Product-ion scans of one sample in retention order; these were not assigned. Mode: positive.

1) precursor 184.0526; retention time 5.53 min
112.035;0.08
113.967;0.16
114.004;0.10
119.016;0.08
129.066;0.15
133.976;0.11
138.072;0.08
144.002;0.08
152.031;0.28
159.970;0.23
161.038;1.00
162.038;0.08
165.071;0.09
170.005;0.08
170.041;0.71
173.050;0.22
179.044;0.31
182.049;0.20

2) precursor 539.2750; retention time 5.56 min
211.075;0.40
213.093;0.42
231.130;0.63
241.120;0.47
279.140;0.46
299.127;0.39
300.156;0.35
308.129;0.51
349.064;0.56
430.206;0.67
431.211;0.37
462.236;0.67
475.230;0.33
489.240;0.33
490.246;0.44
508.255;1.00
521.265;0.80
522.273;0.55

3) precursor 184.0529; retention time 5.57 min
84.957;0.08
113.963;0.15
134.124;0.10
141.961;0.15
142.980;0.13
144.956;0.08
152.028;0.16
152.196;0.09
157.067;0.22
159.967;0.13
161.035;0.62
165.038;0.10
170.042;1.00
173.047;0.11
175.051;0.14
179.046;0.45
182.024;0.09
182.049;0.25

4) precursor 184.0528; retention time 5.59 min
97.964;0.12
121.110;0.13
131.973;0.12
133.044;0.26
141.958;0.09
143.027;0.21
147.037;0.13
152.009;0.12
152.031;0.17
159.969;0.25
161.004;0.09
161.039;0.95
162.030;0.11
170.041;1.00
172.971;0.10
175.003;0.14
179.048;0.49
182.056;0.19

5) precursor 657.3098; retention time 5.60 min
129.057;0.03
145.065;0.02
187.092;0.04
229.083;0.04
245.139;0.04
267.118;0.04
294.073;0.03
312.083;0.05
313.386;0.03
413.086;0.02
413.180;0.17
414.179;0.04
429.136;0.03
453.208;0.09
454.211;0.04
506.009;0.02
655.202;0.02
657.309;1.00

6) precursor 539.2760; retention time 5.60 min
189.052;0.32
213.054;0.27
215.110;0.21
231.132;0.22
242.128;0.23
245.104;0.28
265.086;1.00
266.088;0.36
268.135;0.24
300.159;0.24
322.117;0.29
349.060;0.24
396.941;0.23
431.194;0.25
480.958;0.23
498.494;0.58
507.500;0.32
521.266;0.54

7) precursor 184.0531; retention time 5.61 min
105.034;1.00
113.963;0.22
137.036;0.11
141.957;0.16
142.979;0.14
144.000;0.19
144.984;0.11
152.029;0.12
159.971;0.28
161.035;0.55
170.037;0.29
170.127;0.10
173.029;0.15
179.009;0.10
179.040;0.36
181.091;0.12
182.051;0.18
184.049;0.13

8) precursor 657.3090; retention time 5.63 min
227.091;0.07
230.093;0.04
237.107;0.04
245.147;0.04
249.111;0.05
267.123;0.08
313.085;0.04
340.116;0.04
413.140;0.05
413.178;0.13
426.382;0.05
453.214;0.05
454.207;0.05
471.143;0.05
509.520;0.04
601.265;0.05
655.151;0.05
657.309;1.00

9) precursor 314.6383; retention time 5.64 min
149.061;0.39
161.065;0.09
173.047;0.08
206.079;0.47
215.081;0.17
217.107;0.09
218.116;0.17
219.087;0.22
228.088;0.15
239.101;0.11
240.109;1.00
241.115;0.14
248.107;0.08
249.116;0.66
252.115;0.11
258.116;0.08
262.107;0.31
271.112;0.18

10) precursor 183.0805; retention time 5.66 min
105.032;0.43
115.073;0.12
134.993;0.10
138.958;0.11
140.953;0.10
141.958;0.07
143.993;0.07
147.039;0.08
152.026;0.22
153.065;0.07
159.970;0.35
161.037;0.29
170.044;0.28
176.973;0.11
177.980;0.08
179.048;0.28
179.984;0.08
183.082;1.00

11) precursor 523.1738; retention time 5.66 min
150.055;0.01
207.078;0.01
221.119;0.01
303.105;0.01
310.913;0.01
404.945;0.01
433.126;0.01
455.295;0.01
489.130;0.03
490.131;0.02
505.083;0.01
505.160;0.18
506.160;0.05
507.178;0.02
507.494;0.02
508.226;0.01
521.219;0.01
523.172;1.00

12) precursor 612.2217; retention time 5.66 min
225.093;0.04
229.084;0.05
253.085;0.25
254.089;0.06
285.062;0.05
300.083;0.06
312.085;0.06
313.095;0.12
328.115;0.14
342.132;0.05
355.108;0.10
370.127;0.64
371.131;0.17
525.142;0.07
526.149;0.06
540.166;0.47
541.171;0.17
612.224;1.00

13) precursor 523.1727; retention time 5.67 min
189.056;0.02
225.063;0.01
232.998;0.01
243.105;0.02
267.067;0.02
291.041;0.01
302.110;0.01
303.120;0.02
363.102;0.02
436.851;0.01
489.132;0.02
490.134;0.03
498.504;0.01
505.160;0.12
506.169;0.05
507.494;0.04
521.158;0.04
523.173;1.00

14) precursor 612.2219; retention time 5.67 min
189.053;0.04
253.086;0.41
254.093;0.08
285.065;0.09
287.080;0.05
300.087;0.05
312.087;0.19
327.112;0.05
350.106;0.05
355.107;0.09
364.124;0.06
370.129;0.49
371.134;0.13
510.122;0.05
525.140;0.15
540.165;0.65
541.166;0.22
612.221;1.00

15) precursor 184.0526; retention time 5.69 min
98.971;0.16
105.032;0.28
113.965;0.18
134.113;0.18
141.070;0.17
141.958;0.37
142.985;0.17
155.081;0.22
155.993;0.16
159.969;0.71
161.036;1.00
161.206;0.16
162.004;0.20
170.041;0.60
170.207;0.33
172.037;0.18
172.968;0.28
179.045;0.68

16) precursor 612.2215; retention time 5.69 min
163.031;0.10
190.054;0.10
253.084;0.37
254.090;0.22
288.081;0.13
312.089;0.40
327.129;0.11
328.110;0.12
370.132;0.64
371.131;0.27
385.022;0.10
474.150;0.11
525.147;0.20
526.145;0.12
530.857;0.11
540.166;1.00
541.166;0.30
612.221;0.97

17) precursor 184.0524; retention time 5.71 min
105.033;0.42
113.962;0.55
130.967;0.19
134.011;0.27
141.957;0.19
151.988;0.21
157.065;0.19
159.948;0.22
159.967;0.32
161.035;0.94
162.006;0.23
162.034;0.20
170.042;1.00
171.042;0.23
177.985;0.27
182.051;0.34
182.218;0.33
184.052;0.23

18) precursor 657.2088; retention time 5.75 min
205.051;0.03
229.092;0.03
269.063;0.04
282.035;0.03
297.017;0.02
297.062;0.36
298.065;0.10
312.087;1.00
313.091;0.12
370.128;0.19
371.121;0.03
394.089;0.03
415.095;0.03
432.156;0.03
541.117;0.03
583.134;0.03
618.536;0.03
657.209;0.28

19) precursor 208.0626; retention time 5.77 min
117.947;0.09
121.027;0.06
121.101;0.06
147.026;0.06
161.997;0.06
167.030;0.06
176.041;0.14
185.047;1.00
188.897;0.06
194.052;0.99
195.051;0.07
196.783;0.06
198.068;0.14
199.053;0.06
200.046;0.06
204.042;0.07
206.062;0.13
208.064;0.46

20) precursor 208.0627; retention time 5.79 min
143.082;0.06
143.995;0.06
149.026;0.05
159.076;0.05
160.210;0.07
161.020;0.16
168.057;0.09
170.022;0.10
170.071;0.05
176.040;0.11
176.144;0.05
182.073;0.07
185.048;1.00
194.053;0.66
197.059;0.08
198.075;0.08
199.061;0.16
208.062;0.59

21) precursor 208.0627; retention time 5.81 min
134.009;0.04
146.961;0.05
161.019;0.06
165.036;0.05
171.079;0.04
176.044;0.13
176.983;0.04
178.039;0.03
179.027;0.05
184.999;0.06
185.048;1.00
194.053;0.62
196.773;0.05
198.061;0.09
199.066;0.07
200.044;0.07
206.062;0.04
208.061;0.46

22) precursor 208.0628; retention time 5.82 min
84.960;0.25
129.069;0.15
143.082;0.17
143.996;0.39
147.964;0.15
167.037;0.20
170.024;0.20
176.043;0.14
184.968;0.16
185.049;1.00
185.209;0.14
194.054;0.91
197.058;0.26
198.068;0.13
199.064;0.32
201.050;0.15
206.056;0.16
208.064;0.80

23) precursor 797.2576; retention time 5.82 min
281.079;1.00
282.081;0.17
283.084;0.03
299.089;0.31
300.096;0.05
536.149;0.02
539.168;0.35
540.171;0.12
541.174;0.03
795.468;0.03

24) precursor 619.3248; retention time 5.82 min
259.168;0.11
281.079;0.08
299.089;0.04
361.235;1.00
362.238;0.18

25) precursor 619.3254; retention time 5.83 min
259.167;0.05
260.169;0.03
281.079;0.13
299.091;0.03
337.105;0.04
361.165;0.03
361.236;1.00
362.237;0.13
363.241;0.03
379.242;0.03
616.175;0.03
619.320;0.03

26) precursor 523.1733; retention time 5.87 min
163.080;0.04
208.133;0.04
256.063;0.04
258.083;0.04
262.091;0.03
265.082;0.08
273.065;0.05
281.041;0.05
281.079;0.64
282.078;0.10
324.161;0.04
406.029;0.04
498.491;0.09
507.506;0.04
509.189;0.04
520.187;0.05
521.155;0.05
523.172;1.00

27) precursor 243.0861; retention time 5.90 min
97.991;0.24
113.966;0.52
116.002;0.20
128.065;0.20
129.067;0.17
133.065;0.17
134.008;0.35
144.079;0.18
159.044;0.22
175.039;1.00
176.041;0.20
189.054;0.58
201.059;0.29
203.071;0.35
215.069;0.18
217.082;0.21
227.073;0.34
232.074;0.29

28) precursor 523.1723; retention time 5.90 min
130.041;0.04
245.079;0.04
247.929;0.04
257.074;0.10
265.081;0.11
266.080;0.04
267.062;0.06
281.077;0.90
282.081;0.17
283.020;0.03
405.129;0.03
450.145;0.04
470.191;0.04
498.495;0.03
507.500;0.05
521.064;0.05
521.157;0.29
523.172;1.00

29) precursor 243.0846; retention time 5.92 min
101.983;0.09
131.047;0.08
131.973;0.08
147.043;0.27
148.878;0.08
161.054;0.09
175.039;1.00
176.038;0.09
184.044;0.12
187.038;0.14
189.056;0.46
203.077;0.08
215.075;0.10
216.043;0.09
217.094;0.14
227.071;0.52
233.085;0.08
241.080;0.13

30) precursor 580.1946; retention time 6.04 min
241.085;0.04
243.098;0.03
249.013;0.03
265.083;1.00
266.089;0.17
267.094;0.04
285.032;0.03
292.147;0.05
306.106;0.03
316.119;0.03
319.066;0.03
325.097;0.03
337.105;1.00
338.105;0.61
339.109;0.05
378.055;0.03
462.998;0.03
531.168;0.03

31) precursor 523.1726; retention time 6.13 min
259.098;0.14
260.100;0.08
261.099;0.05
265.083;1.00
266.086;0.16
281.077;0.21
282.082;0.02
296.084;0.02
299.090;0.05
399.114;0.02
401.117;0.03

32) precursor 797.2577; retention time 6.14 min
281.078;1.00
282.082;0.15
296.081;0.04
299.089;0.25
300.092;0.05
416.120;0.09
425.130;0.02
536.161;0.09
536.664;0.07
539.167;0.27
540.173;0.07

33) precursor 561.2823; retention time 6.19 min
81.032;0.14
243.171;0.19
245.082;0.09
245.130;0.08
248.744;0.09
259.089;0.09
271.052;0.08
281.100;0.09
288.915;0.09
301.057;0.15
302.065;0.12
303.193;1.00
304.189;0.15
316.079;0.46
317.084;0.09
337.102;0.20
348.136;0.10
465.927;0.08

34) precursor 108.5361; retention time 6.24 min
87.010;1.00
95.994;0.65
96.010;0.47
98.994;0.59

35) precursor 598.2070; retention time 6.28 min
224.106;0.06
280.137;0.13
297.059;0.18
312.089;1.00
313.088;0.19
335.262;0.08
337.108;0.14
338.109;0.25
340.110;0.07
354.133;0.08
368.118;0.14
369.126;0.09
370.134;0.12
388.897;0.08
479.193;0.07
578.148;0.09
581.207;0.07
598.201;0.30

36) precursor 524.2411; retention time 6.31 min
267.099;0.22
268.094;0.03
280.131;1.00
281.078;0.07
281.136;0.12

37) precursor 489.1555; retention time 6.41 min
175.039;0.17
187.034;0.02
189.056;0.04
203.035;0.03
203.070;0.53
204.074;0.09
242.081;0.03
243.102;0.03
244.065;0.03
245.081;1.00
246.084;0.12
259.099;0.05
265.083;0.03
272.051;0.05
273.066;0.02
464.867;0.02
486.148;0.04
487.153;0.05

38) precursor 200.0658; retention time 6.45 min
128.949;0.43
140.958;0.40
141.077;0.25
143.049;0.40
150.025;0.35
158.000;0.40
158.967;0.44
171.085;0.28
174.984;0.29
175.958;0.29
176.981;0.83
177.049;0.98
177.982;0.38
178.047;0.32
183.047;0.27
183.078;0.42
186.056;1.00
200.069;0.69

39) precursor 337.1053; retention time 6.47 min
103.074;0.05
146.049;0.05
170.127;0.16
171.129;0.06
196.069;0.05
241.971;0.06
265.032;0.07
268.100;0.05
270.707;0.07
270.795;0.06
291.009;0.05
300.959;0.07
303.066;0.05
305.049;0.06
306.100;0.05
312.925;0.09
314.915;0.05
337.103;1.00

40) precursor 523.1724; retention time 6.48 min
167.027;0.12
189.089;0.29
204.045;0.14
223.132;0.12
229.076;0.12
237.113;0.12
248.131;0.32
259.104;0.12
265.087;0.21
281.080;0.55
282.150;0.21
301.217;0.12
321.933;0.12
403.162;0.12
454.196;0.15
498.497;0.63
507.496;0.21
523.174;1.00

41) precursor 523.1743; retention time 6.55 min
81.035;0.04
144.094;0.06
171.081;0.04
189.092;0.11
220.056;0.05
248.124;0.15
249.133;0.05
269.112;0.06
283.150;0.06
293.209;0.05
415.038;0.07
415.074;0.05
494.246;0.10
498.488;0.07
505.171;0.05
508.000;0.05
520.205;0.06
523.173;1.00

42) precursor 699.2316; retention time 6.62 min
259.167;0.04
324.124;0.14
325.123;0.03
346.105;0.75
347.107;0.10
354.132;0.15
355.136;0.04
361.237;0.07
376.116;1.00
377.121;0.24
378.118;0.03
671.171;0.03
685.173;0.02

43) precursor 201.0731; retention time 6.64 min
114.971;0.08
131.035;0.08
158.963;0.08
159.118;0.09
169.217;0.07
173.066;0.07
173.097;0.12
176.054;0.12
178.060;1.00
180.172;0.07
180.783;0.07
187.063;0.65
188.809;0.08
189.059;0.13
191.067;0.07
192.075;0.15
198.181;0.07
201.075;0.65

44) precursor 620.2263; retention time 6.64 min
245.117;0.09
267.100;0.82
282.103;0.05
283.097;0.05
285.108;0.17
354.133;0.14
355.132;0.05
376.116;1.00
377.117;0.12
387.164;0.16
387.656;0.07
394.130;0.07
395.160;0.06
395.655;0.04
446.117;0.04
500.190;0.11
500.695;0.06
501.198;0.08

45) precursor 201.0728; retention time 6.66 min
114.968;0.03
130.020;0.03
134.015;0.02
140.030;0.04
141.068;0.03
147.041;0.02
148.042;0.02
149.033;0.02
158.975;0.03
159.047;0.02
173.051;0.03
176.976;0.05
178.028;0.03
178.058;1.00
187.062;0.53
190.063;0.08
192.069;0.14
201.075;0.26

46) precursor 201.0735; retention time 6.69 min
119.089;0.06
141.039;0.08
146.958;0.06
148.047;0.07
158.973;0.06
159.044;0.10
169.041;0.10
169.216;0.06
173.101;0.07
176.981;0.21
178.059;1.00
181.995;0.06
187.062;0.34
192.073;0.06
194.994;0.11
195.082;0.06
198.069;0.07
201.075;0.40

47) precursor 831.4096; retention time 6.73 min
161.132;0.02
251.066;0.04
253.072;0.02
265.084;0.12
282.076;0.02
285.120;0.03
338.879;0.02
493.095;0.02
493.163;1.00
494.168;0.34
495.165;0.05
527.138;0.03
528.144;0.02
674.438;0.02
817.305;0.02
827.963;0.05

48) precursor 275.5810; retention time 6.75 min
133.067;0.07
135.075;0.12
161.056;0.28
162.063;0.16
176.946;0.08
187.054;0.10
203.104;0.16
219.067;1.00
220.071;0.39
224.081;0.08
228.063;0.08
234.955;0.14
252.967;0.10
255.069;0.13
259.167;0.10
264.074;0.50
272.069;0.08
273.076;0.29

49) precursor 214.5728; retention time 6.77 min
84.959;0.10
125.982;0.09
143.993;0.09
162.004;0.09
166.024;0.12
170.044;0.19
179.049;0.09
182.034;0.13
185.024;0.10
194.062;0.28
194.184;0.10
203.062;0.99
205.769;0.10
209.093;0.09
210.819;0.12
212.071;1.00
212.792;0.09
213.055;0.13

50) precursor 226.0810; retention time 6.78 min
111.983;0.24
116.972;0.35
141.820;0.31
155.088;0.32
173.097;0.25
181.957;0.22
188.028;0.24
188.045;0.31
193.040;0.22
200.044;0.22
201.043;0.22
203.069;0.39
208.038;0.21
212.067;1.00
213.053;0.69
214.053;0.39
215.072;0.24
216.069;0.30

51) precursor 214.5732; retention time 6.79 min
113.103;0.09
126.994;0.06
131.047;0.06
143.998;0.06
145.100;0.06
161.039;0.12
164.071;0.08
170.042;0.23
175.034;0.07
175.104;0.06
176.042;0.08
181.101;0.08
193.059;0.09
194.953;0.16
195.084;0.06
203.067;0.29
207.227;0.08
212.070;1.00

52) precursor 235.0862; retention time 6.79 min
108.086;0.06
168.046;0.08
173.973;0.08
174.026;0.09
184.037;0.07
186.035;0.08
191.045;0.12
194.059;0.16
200.034;0.21
203.066;0.87
211.058;0.09
211.985;0.07
212.071;1.00
213.054;0.07
214.747;0.10
214.782;0.07
221.074;0.09
226.082;0.41

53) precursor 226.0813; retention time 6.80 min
115.054;0.48
154.005;0.58
156.975;0.42
159.041;1.00
172.072;0.47
175.034;0.66
184.971;0.65
185.063;0.66
186.017;0.47
186.067;0.74
187.045;0.77
190.063;0.44
203.067;0.47
212.068;0.79
214.067;0.94
216.267;0.55
220.087;0.47
224.087;0.44

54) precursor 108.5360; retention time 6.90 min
84.999;0.12
87.004;0.29
96.011;0.09
98.512;1.00
104.240;0.11

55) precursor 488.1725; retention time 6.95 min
175.038;0.21
189.056;0.43
203.069;0.11
241.088;0.07
243.104;0.08
244.062;0.47
245.062;0.15
255.099;0.12
265.081;0.11
269.120;0.09
272.055;1.00
273.062;0.15
274.065;0.09
446.869;0.07
470.152;0.06
471.179;0.85
472.182;0.20
488.171;0.98

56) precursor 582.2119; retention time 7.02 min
185.060;0.15
213.056;0.97
214.058;0.14
268.063;0.09
286.070;0.10
314.098;0.09
324.091;0.09
337.118;0.08
338.107;0.12
339.109;0.69
354.134;0.98
355.143;0.36
444.404;0.07
486.959;0.07
496.100;0.09
526.140;0.08
579.209;0.07
582.212;1.00

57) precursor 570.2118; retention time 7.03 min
268.059;0.02
268.094;0.02
280.063;0.05
281.071;0.02
292.096;0.02
295.087;0.02
296.095;0.02
308.090;0.03
310.107;0.28
311.112;0.05
322.108;0.03
336.124;0.02
338.105;0.32
339.110;0.05
340.113;0.02
552.201;0.03
554.223;0.03
570.213;1.00

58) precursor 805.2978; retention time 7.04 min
251.065;0.04
265.084;0.10
493.162;1.00
494.167;0.28
495.165;0.05

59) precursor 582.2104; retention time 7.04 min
185.059;0.28
213.052;0.73
214.059;0.25
214.080;0.18
215.109;0.16
271.171;0.18
288.092;0.21
314.099;0.21
322.010;0.16
322.038;0.15
335.140;0.23
339.108;0.47
354.134;0.73
355.154;0.24
506.886;0.16
560.730;0.17
565.126;0.16
582.217;1.00

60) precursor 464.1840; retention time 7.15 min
222.091;0.10
240.093;0.03
242.086;0.02
265.008;0.02
265.084;0.70
266.087;0.13
285.060;0.02
287.000;0.02
297.896;0.02
338.899;0.02
350.823;0.02
370.809;0.02
380.055;0.02
424.155;0.03
427.065;0.02
430.142;0.02
437.001;0.02
464.182;1.00

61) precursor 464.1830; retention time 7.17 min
100.888;0.01
156.956;0.02
171.123;0.02
202.127;0.02
222.086;0.10
243.078;0.01
265.084;0.61
266.087;0.09
283.095;0.02
323.062;0.02
356.857;0.01
375.941;0.01
383.854;0.01
419.104;0.02
424.104;0.02
435.151;0.02
461.189;0.02
464.184;1.00

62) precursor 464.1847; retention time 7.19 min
93.065;0.05
200.107;0.14
222.091;0.09
240.094;0.08
265.084;0.26
266.088;0.10
327.237;0.06
353.180;0.06
356.050;0.06
382.112;0.07
415.123;0.06
427.996;0.06
432.133;0.08
433.144;0.07
437.977;0.06
441.126;0.06
452.079;0.06
464.185;1.00

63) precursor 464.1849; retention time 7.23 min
109.104;0.06
159.070;0.06
200.109;0.08
245.082;0.07
265.084;0.63
266.085;0.18
273.084;0.06
360.940;0.06
367.865;0.06
391.358;0.07
397.128;0.07
414.075;0.07
414.128;0.16
432.137;0.21
437.191;0.11
437.768;0.08
442.116;0.25
464.181;1.00

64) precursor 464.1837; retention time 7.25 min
158.061;0.15
199.061;0.10
230.061;0.12
245.080;0.11
256.091;0.09
265.053;0.11
265.084;0.94
313.114;0.10
337.795;0.13
356.043;0.13
375.053;0.10
383.112;0.12
387.851;0.10
397.124;0.11
409.479;0.11
432.132;0.14
442.124;0.13
464.186;1.00

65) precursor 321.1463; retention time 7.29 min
81.071;0.10
139.004;0.11
185.059;0.08
193.980;0.13
199.056;0.10
245.152;0.10
250.188;0.09
280.161;0.11
281.080;0.21
281.161;0.08
288.896;0.08
294.079;0.10
294.984;0.08
299.908;0.09
307.697;0.09
311.907;0.12
319.192;0.08
321.142;1.00

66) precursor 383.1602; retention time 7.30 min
95.085;0.04
116.051;0.04
119.049;0.03
132.048;0.04
134.060;1.00
135.063;0.09
145.022;0.04
145.056;0.04
146.068;0.04
152.070;0.17
161.097;0.14
166.053;0.06
187.076;0.14
200.076;0.04
218.118;0.79
219.121;0.09
323.193;0.05
383.164;0.57

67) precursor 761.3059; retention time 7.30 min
286.065;0.03
370.166;0.32
371.169;0.05
392.091;0.03
392.148;1.00
393.151;0.24
410.158;0.07
444.136;0.03
462.143;0.03

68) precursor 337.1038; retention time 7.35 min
149.011;0.12
195.054;0.24
223.062;0.24
254.884;0.13
259.040;0.11
267.117;0.12
267.179;0.12
268.060;0.21
270.073;0.18
279.170;0.12
282.073;0.25
284.151;0.12
293.054;0.22
295.079;0.14
305.081;0.12
308.915;0.17
310.103;0.61
337.106;1.00

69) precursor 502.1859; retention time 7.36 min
177.057;0.03
200.074;0.03
202.083;0.04
215.057;0.11
242.281;0.06
258.076;0.55
258.227;0.05
259.079;0.11
260.112;0.04
273.062;0.05
286.071;0.90
287.073;0.16
381.278;0.03
418.134;0.04
492.191;0.04
499.496;0.04
500.176;0.04
502.186;1.00

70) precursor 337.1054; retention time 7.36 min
85.064;0.09
190.977;0.07
195.055;0.08
202.035;0.07
230.926;0.07
256.063;0.09
280.092;0.08
281.899;0.08
282.074;0.37
284.103;0.07
292.895;0.08
310.110;0.18
314.688;0.08
315.190;0.10
319.713;0.10
323.693;0.19
332.693;0.09
337.105;1.00

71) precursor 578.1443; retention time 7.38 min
353.139;0.04
428.130;0.04
482.015;0.04
482.086;0.06
492.110;0.06
505.087;0.04
510.074;0.06
518.118;0.05
519.114;0.04
530.089;0.09
533.143;0.04
548.091;0.06
548.118;0.05
550.150;0.11
551.150;0.11
552.156;0.05
560.125;0.05
578.146;1.00

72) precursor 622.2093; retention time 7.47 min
203.181;0.04
273.068;0.06
349.071;0.03
480.103;0.05
490.155;0.03
492.117;0.03
506.172;0.03
518.159;0.05
534.156;0.18
535.163;0.09
548.173;0.24
549.178;0.16
550.190;0.09
574.161;0.03
577.205;0.03
604.194;0.08
605.192;0.04
622.208;1.00

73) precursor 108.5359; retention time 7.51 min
82.996;0.58
87.003;1.00
87.071;0.50

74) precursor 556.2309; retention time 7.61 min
117.071;0.05
214.049;0.08
256.060;0.28
257.080;0.04
273.845;0.04
280.984;0.04
284.055;0.16
288.092;0.07
294.077;0.05
312.124;0.24
338.101;0.05
340.113;0.35
341.120;0.08
482.165;0.05
500.163;0.10
553.225;0.06
553.339;0.11
556.232;1.00

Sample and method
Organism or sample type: Citrus sinensis
MS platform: maXis 4G
Study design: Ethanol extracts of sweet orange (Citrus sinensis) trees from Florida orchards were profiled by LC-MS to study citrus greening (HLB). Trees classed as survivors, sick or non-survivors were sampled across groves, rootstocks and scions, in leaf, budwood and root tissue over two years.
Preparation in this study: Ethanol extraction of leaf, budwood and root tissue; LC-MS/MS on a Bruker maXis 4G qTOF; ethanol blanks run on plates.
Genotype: rootstock Sour Orange
Setting: orchard grove
Disease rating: 0.5
Material: Roots
Extract: ethanol
Strain: Parson Brown scion
Dataset: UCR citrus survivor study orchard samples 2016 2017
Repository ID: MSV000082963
